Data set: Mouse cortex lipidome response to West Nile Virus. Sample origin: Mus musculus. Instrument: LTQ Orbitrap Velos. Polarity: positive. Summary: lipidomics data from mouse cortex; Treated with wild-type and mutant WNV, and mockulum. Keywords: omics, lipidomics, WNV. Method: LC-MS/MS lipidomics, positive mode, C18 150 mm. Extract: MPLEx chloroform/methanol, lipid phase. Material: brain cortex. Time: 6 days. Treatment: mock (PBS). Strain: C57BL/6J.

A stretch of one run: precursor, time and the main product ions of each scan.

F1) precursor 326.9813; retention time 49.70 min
**large [above 25% of base peak]** 326.9834
**small [below 25%]** 98.9839,310.9619,311.9581

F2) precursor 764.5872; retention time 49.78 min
**large [above 25% of base peak]** 184.0729
**small [below 25%]** 93.0699,95.0853,109.1009,124.9998,131.0854,185.0751,266.2839,370.2746,401.2676,579.5227,623.4979,652.5115,666.4623

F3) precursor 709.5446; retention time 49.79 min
**large [above 25% of base peak]** 184.0728,185.0765
**small [below 25%]** 124.9995,186.0772,187.0806

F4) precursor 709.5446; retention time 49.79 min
**large [above 25% of base peak]** 184.0341,185.0923,186.0451
**small [below 25%]** 187.0341

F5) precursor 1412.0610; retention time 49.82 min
**large [above 25% of base peak]** 706.6227
**small [below 25%]** 704.6747,705.9413,707.6688,708.5820,720.6718,889.6584,890.7445,891.7938,1352.9895

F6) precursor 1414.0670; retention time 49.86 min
**large [above 25% of base peak]** 706.6855,707.6014
**small [below 25%]** 708.5703,720.5873,721.5923,722.5999,889.6829,890.6536,1354.0790,1355.1781

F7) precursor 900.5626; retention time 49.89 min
**large [above 25% of base peak]** 560.9890,714.4103,715.6285,802.6471,813.5812,881.7939
**small [below 25%]** 389.2274,394.0995,467.1319,528.1049,542.2480,572.2821,718.8008,803.5864

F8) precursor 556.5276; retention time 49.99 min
**large [above 25% of base peak]** 500.2629
**small [below 25%]** 149.0633,292.1381,499.3088,501.2987,540.6721

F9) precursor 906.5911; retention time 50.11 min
**large [above 25% of base peak]** 184.0808,355.1115,429.1378,623.5610,649.6277,651.6548,721.6207,819.5292,848.7042,861.5381,888.7581,889.6925
**small [below 25%]** 625.4935,650.7184

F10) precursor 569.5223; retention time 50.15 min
**large [above 25% of base peak]** 236.9485,275.1988,341.3655,382.0070,481.5557,527.3636,551.5164

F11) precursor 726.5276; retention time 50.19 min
**large [above 25% of base peak]** 240.2009,298.2702,301.0363,472.2222,487.3971,509.4061,545.6387,662.7781,666.4773,681.6157
**small [below 25%]** 257.0492,367.4349,511.7359

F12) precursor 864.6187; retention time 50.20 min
**large [above 25% of base peak]** 184.0727,241.0941
**small [below 25%]** 158.9960,186.1069,226.1804,242.0965,266.0455,318.0872,328.2837,346.2687,373.8229,399.7014,614.8326

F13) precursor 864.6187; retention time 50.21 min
**large [above 25% of base peak]** 184.0489,241.1319,679.6476,772.6798,828.6886

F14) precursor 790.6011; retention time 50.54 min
**large [above 25% of base peak]** 184.0727
**small [below 25%]** 121.1021,252.8669,264.1036,292.3026,293.1755,341.3031,370.2819,385.8840,405.4983,551.0518,651.5219,692.5504,728.7570

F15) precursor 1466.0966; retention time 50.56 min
**large [above 25% of base peak]** 732.7542,733.6184
**small [below 25%]** 734.5583,746.6659,747.6470,748.6333,915.7001,916.6885,1406.1550

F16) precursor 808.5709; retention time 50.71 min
**large [above 25% of base peak]** 183.9990,185.0139
**small [below 25%]** 186.0943,552.3749

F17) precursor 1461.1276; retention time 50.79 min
**large [above 25% of base peak]** 729.6676,732.5952,915.6899
**small [below 25%]** 711.7943,733.3511,743.6198,746.7483,835.8295,916.3555

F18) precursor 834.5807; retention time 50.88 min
**large [above 25% of base peak]** 184.1323,551.2074,635.7458,649.6682,736.7920
**small [below 25%]** 354.4387,435.3888,481.6938,549.2886,550.2786,667.6410

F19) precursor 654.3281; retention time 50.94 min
**large [above 25% of base peak]** 184.0107,201.1078,207.2252,342.3583,343.3656,369.2901
**small [below 25%]** 153.0471,157.0422,162.0435,181.1514,195.1228,197.0782,212.1505,310.2724

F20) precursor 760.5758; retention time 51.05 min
**large [above 25% of base peak]** 184.1816,237.2587,632.3691,673.4750,674.7009,728.8933,741.5750,742.9753

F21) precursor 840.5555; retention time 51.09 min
**large [above 25% of base peak]** 184.0729,657.3829
**small [below 25%]** 95.0854,120.0810,120.9664,133.1016,207.0525,207.9960,218.0572,230.0190,241.0943,242.0554,547.4763,655.5468

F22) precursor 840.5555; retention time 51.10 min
**large [above 25% of base peak]** 653.6058,655.7097,657.5538,781.6340
**small [below 25%]** 547.3414,556.5605,621.8593,654.8566,698.7034,699.6130,742.7811,782.8948,784.5833,822.7189

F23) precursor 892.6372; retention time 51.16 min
**large [above 25% of base peak]** 521.4384,581.4880,627.5360,628.3903,684.4558,709.4662,710.1978,737.7013,769.6320,815.6254,873.6472,874.5953
**small [below 25%]** 870.5793

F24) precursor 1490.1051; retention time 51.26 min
**large [above 25% of base peak]** 732.6219,758.6073
**small [below 25%]** 706.5599,746.6156,759.6080,772.6637,782.7179,783.6564,915.6696,941.7308,1431.1931

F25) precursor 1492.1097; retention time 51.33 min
**large [above 25% of base peak]** 732.6396,733.6660,758.6701,759.6717
**small [below 25%]** 734.7181,746.6151,747.7043,760.7652,772.7775,773.7227,817.7665,916.7512,942.7626,1432.3430

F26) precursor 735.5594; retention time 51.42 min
**large [above 25% of base peak]** 184.0730,185.0766
**small [below 25%]** 124.9996,186.0773,187.0805

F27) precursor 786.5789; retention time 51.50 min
**large [above 25% of base peak]** 184.0730,185.0766,186.0773
**small [below 25%]** 124.9995,187.0809

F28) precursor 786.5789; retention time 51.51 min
**large [above 25% of base peak]** 184.0331,185.0562,186.0697
**small [below 25%]** 480.4961,522.5496,529.7513,548.6281,575.4821

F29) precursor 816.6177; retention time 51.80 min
**large [above 25% of base peak]** 184.1749,631.7043,674.8030,799.0322
**small [below 25%]** 718.7273

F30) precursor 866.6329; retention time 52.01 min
**large [above 25% of base peak]** 184.0037,681.7284,683.6307,805.6499,807.5110,808.7235
**small [below 25%]** 492.5704,556.4519,600.5662,680.5118,684.4780,768.6256,823.7620,849.4932

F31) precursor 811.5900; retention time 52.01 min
**large [above 25% of base peak]** 184.0730,185.0766
**small [below 25%]** 124.9996,186.0773,187.0807

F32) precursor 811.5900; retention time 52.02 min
**large [above 25% of base peak]** 183.9728,184.9937,185.9770
**small [below 25%]** 187.0051,713.5106

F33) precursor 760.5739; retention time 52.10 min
**large [above 25% of base peak]** 184.0646,186.0793
**small [below 25%]** 185.1270,520.4503,563.8613

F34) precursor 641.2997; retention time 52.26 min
**large [above 25% of base peak]** 267.2269,340.0038,624.2564
**small [below 25%]** 142.9363,311.3504,497.3927,549.4808,583.6744,623.3164

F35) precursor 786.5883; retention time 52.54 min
**large [above 25% of base peak]** 184.0169,185.0750,645.6869,743.5580
**small [below 25%]** 185.9909,504.2539,522.3553,688.3673,727.7010

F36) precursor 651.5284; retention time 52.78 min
**large [above 25% of base peak]** 340.3300,341.3546
**small [below 25%]** 157.0997,159.0950,169.1092,171.0996,183.1090,185.1249,199.1395,201.1578,267.2702,339.3267,342.3366,367.2852

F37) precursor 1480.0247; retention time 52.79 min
**large [above 25% of base peak]** 599.6207,732.6404,733.7164,740.6003,746.6669,747.6632,760.7689
**small [below 25%]** 692.7349,694.6766,721.6154,734.6361,759.7088,761.6281,1420.1683

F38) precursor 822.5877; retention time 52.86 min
**large [above 25% of base peak]** 184.0639,184.9862
**small [below 25%]** 186.0495,494.3819,551.2283,681.6697,763.5156

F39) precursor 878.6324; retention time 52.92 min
**large [above 25% of base peak]** 184.0729,822.4427
**small [below 25%]** 121.1517,127.0641,207.8319,225.7689,322.0057,332.7932,367.0963,400.7762,529.3010,539.6606,766.3873,809.2531

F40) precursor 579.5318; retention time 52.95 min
**large [above 25% of base peak]** 579.5281
**small [below 25%]** 123.0897,160.0582,171.0859,193.1684,239.2155,240.2635,249.2122,267.3038,270.8334,322.2201,323.2807,325.2650,507.7247

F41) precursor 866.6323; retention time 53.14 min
**large [above 25% of base peak]** 480.5403,491.0635,502.2493,528.5846,568.2689,683.4614,725.6846,736.8792,765.6932,784.7823,806.6041,807.5363,819.7118,849.8728

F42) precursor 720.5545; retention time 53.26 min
**large [above 25% of base peak]** 184.0089
**small [below 25%]** 185.0054,186.0065,577.6721,579.5975,702.4565

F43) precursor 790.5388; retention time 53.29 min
**large [above 25% of base peak]** 649.5864
**small [below 25%]** 183.9755,262.2320,605.5962,610.6486,612.7468,628.8011,747.6445

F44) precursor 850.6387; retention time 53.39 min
**large [above 25% of base peak]** 184.0899,265.2531,568.5234,585.7665,651.6042,679.8646,727.9108
**small [below 25%]** 833.0977

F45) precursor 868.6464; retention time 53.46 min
**large [above 25% of base peak]** 649.5162,727.7742,809.5970
**small [below 25%]** 529.5230,546.6086,569.7554,584.4281,602.4109,678.6188,683.6493,760.5397,770.8672,850.7445,851.6758

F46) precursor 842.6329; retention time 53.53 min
**large [above 25% of base peak]** 657.6462
**small [below 25%]** 297.2929,583.3304,653.5009,655.7550,656.9222,658.5663,681.6991,701.7573,744.6327,779.7716,783.6315,784.8148,825.7421

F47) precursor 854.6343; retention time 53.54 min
**large [above 25% of base peak]** 602.2145,627.7423,636.2786,837.0544
**small [below 25%]** 184.1409,247.1724,562.4069,635.5724,796.4463

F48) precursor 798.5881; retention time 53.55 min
**large [above 25% of base peak]** 183.9998,184.9978
**small [below 25%]** 185.9982

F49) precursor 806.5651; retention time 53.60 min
**large [above 25% of base peak]** 184.0621,747.6085
**small [below 25%]** 588.2346,599.3894,622.7856,623.5098,708.7819,763.4930,765.2252,770.9919,788.4329,789.2477

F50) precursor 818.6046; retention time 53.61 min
**large [above 25% of base peak]** 184.0119,759.6412
**small [below 25%]** 184.9015,551.3898,635.6182,720.6741

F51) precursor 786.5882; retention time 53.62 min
**large [above 25% of base peak]** 183.9780
**small [below 25%]** 184.9415,185.9519,430.1840,548.4788,601.5414,645.4039,723.9592,743.6704,769.0753

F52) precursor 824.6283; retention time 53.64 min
**large [above 25% of base peak]** 558.3636,639.4594,726.4705,788.8975,822.9648
**small [below 25%]** 205.0036,264.1136

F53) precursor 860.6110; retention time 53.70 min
**large [above 25% of base peak]** 183.9591,675.5471,773.5671
**small [below 25%]** 207.9543,504.3372,653.7056,674.6034,762.5770,842.6471

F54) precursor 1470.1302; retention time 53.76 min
**large [above 25% of base peak]** 734.7896,735.6562,736.5626
**small [below 25%]** 748.6779,749.6564,750.6841,917.7190,918.7257,919.7156,1410.1831,1411.2162

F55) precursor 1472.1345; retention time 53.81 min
**large [above 25% of base peak]** 184.0731
**small [below 25%]** 124.9997,185.0767,186.0774

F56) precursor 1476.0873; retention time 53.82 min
**large [above 25% of base peak]** 734.6339,736.8767,739.6507,740.6920,742.5001
**small [below 25%]** 737.7184,738.7851,753.8674,756.8651,823.6058,827.6420,925.7979,1416.2157,1470.2250

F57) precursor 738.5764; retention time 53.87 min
**large [above 25% of base peak]** 184.0730,185.0768,186.0774
**small [below 25%]** 124.9996,187.0808

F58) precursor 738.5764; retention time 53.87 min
**large [above 25% of base peak]** 184.0039,185.0200,185.9823
**small [below 25%]** 187.0472,499.5692,679.5112

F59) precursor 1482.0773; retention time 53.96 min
**large [above 25% of base peak]** 734.7275,735.7755,748.7194
**small [below 25%]** 736.6880,737.7670,747.4400,749.5745,750.9352,760.8385,762.6096,931.0389,931.7769,1114.5585,1116.4480

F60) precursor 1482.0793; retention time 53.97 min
**large [above 25% of base peak]** 184.0729
**small [below 25%]** 128.9022,185.0768,208.7556,220.2545,533.7765,576.4645,728.1691,798.0186,917.0977,1199.4539,1262.5934,1268.8143,1297.5298
